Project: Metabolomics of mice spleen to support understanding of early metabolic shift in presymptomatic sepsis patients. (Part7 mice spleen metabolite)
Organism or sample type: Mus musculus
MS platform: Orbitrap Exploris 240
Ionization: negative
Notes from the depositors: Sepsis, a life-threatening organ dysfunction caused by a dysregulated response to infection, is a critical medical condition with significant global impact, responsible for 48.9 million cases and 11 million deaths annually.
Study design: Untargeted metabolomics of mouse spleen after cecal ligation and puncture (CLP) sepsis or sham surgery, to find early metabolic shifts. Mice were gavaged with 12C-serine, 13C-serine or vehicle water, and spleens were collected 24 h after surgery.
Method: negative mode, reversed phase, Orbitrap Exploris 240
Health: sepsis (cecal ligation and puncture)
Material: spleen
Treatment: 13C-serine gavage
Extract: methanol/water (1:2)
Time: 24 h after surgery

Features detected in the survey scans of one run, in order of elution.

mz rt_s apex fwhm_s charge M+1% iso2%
800.441 295 1.6e5 3 2 109 -
274.141 295 8.7e4 3 - - -
387.225 295 6.2e4 5 - - -
361.961 296 4.8e5 3 - - -
487.234 296 4.6e5 3 2 34 -
273.073 296 4.0e5 3 - - -
351.932 296 2.1e5 3 - - -
315.204 296 1.9e5 3 - - -
290.063 296 1.6e5 3 - - -
466.279 296 1.5e5 3 - - -
363.958 296 1.2e5 3 - - -
353.929 296 1.2e5 3 - - -
568.139 296 1.2e5 3 - - -
815.428 296 1.1e5 2 - - -
113.989 296 9.5e4 8 - - -
331.163 296 7.8e4 2 - - -
643.317 297 5.0e5 3 1 30 -
694.315 297 3.8e5 3 1 32 -
396.026 297 3.7e5 3 1 19 -
385.997 297 2.4e5 3 - - -
357.251 297 2.3e5 3 - - -
375.969 297 1.6e5 3 - - -
301.152 297 1.3e5 3 - - -
810.375 297 7.6e4 3 - - -
387.994 297 7.6e4 3 - - -
351.029 297 6.4e4 3 - - -
445.234 297 6.2e4 2 - - -
359.157 297 7.4e4 4 - - -
365.097 297 6.7e4 3 - - -
420.225 298 5.0e5 3 1 22 -
336.859 298 2.3e5 25 1 13 -
239.903 298 2.0e5 20 - - -
126.881 298 1.9e5 4 - - -
170.871 298 1.5e5 20 - - -
155.874 298 1.3e5 7 - - -
257.914 298 8.6e4 15 - - -
326.830 298 7.3e4 15 - - -
237.934 298 7.1e4 10 - - -
258.916 298 6.7e4 4 - - -
248.887 298 6.4e4 3 - - -
695.422 299 3.4e5 3 2 69 -
718.424 299 1.5e5 3 2 92 -
723.932 299 1.5e5 3 2 68 -
908.460 299 6.7e4 3 - - -
382.011 299 5.2e5 3 1 16 -
326.984 299 2.7e5 3 - - -
371.981 299 2.6e5 3 1 15 32
361.953 299 2.0e5 2 - - -
351.081 299 2.0e5 2 - - -
251.053 299 1.8e5 3 - - -
363.950 299 1.5e5 2 - - -
378.016 299 9.8e4 3 - - -
482.944 299 8.1e4 2 - - -
353.057 299 6.3e4 3 - - -
492.130 300 3.1e5 3 - - -
502.174 300 3.0e5 2 - - -
337.012 300 2.9e5 3 - - -
325.989 300 2.8e5 3 - - -
528.110 300 2.4e5 3 - - -
338.015 300 2.1e5 3 1 22 -
524.284 300 2.1e5 3 1 19 -
327.987 300 2.0e5 3 - - -
372.139 300 1.7e5 3 - - -
291.021 300 1.7e5 3 - - -
334.081 300 1.6e5 3 - - -
301.050 300 1.5e5 3 - - -
326.997 300 1.2e5 3 - - -
328.994 300 1.0e5 3 - - -
395.205 300 7.9e4 3 - - -
509.199 300 7.4e4 3 - - -
458.201 300 6.9e4 2 - - -
259.070 300 6.6e4 3 - - -
305.075 300 6.4e4 3 - - -
496.242 301 3.1e5 3 1 25 -
329.183 301 1.9e5 3 - - -
288.157 301 1.7e5 5 1 15 -
300.042 301 1.7e5 3 - - -
434.085 301 9.7e4 3 - - -
342.052 301 8.9e4 3 - - -
374.012 301 8.9e4 3 - - -
290.013 301 8.2e4 3 - - -
419.009 301 7.8e4 3 - - -
375.102 301 7.5e4 3 - - -
344.052 301 7.2e4 3 - - -
202.122 301 6.3e4 3 - - -
439.195 301 3.8e5 3 - - -
89.024 301 3.7e5 21 - - -
280.107 301 3.5e5 3 - - -
324.168 301 3.3e5 3 - - -
290.136 301 2.8e5 3 - - -
245.097 301 2.2e5 3 - - -
386.113 301 1.8e5 3 - - -
354.176 301 1.3e5 3 - - -
358.123 301 1.3e5 2 - - -
282.104 301 1.3e5 3 - - -
400.182 301 9.3e4 3 - - -
212.104 301 8.1e4 4 - - -
338.184 301 7.9e4 3 - - -
318.167 301 7.4e4 3 - - -
443.176 301 6.3e4 4 - - -
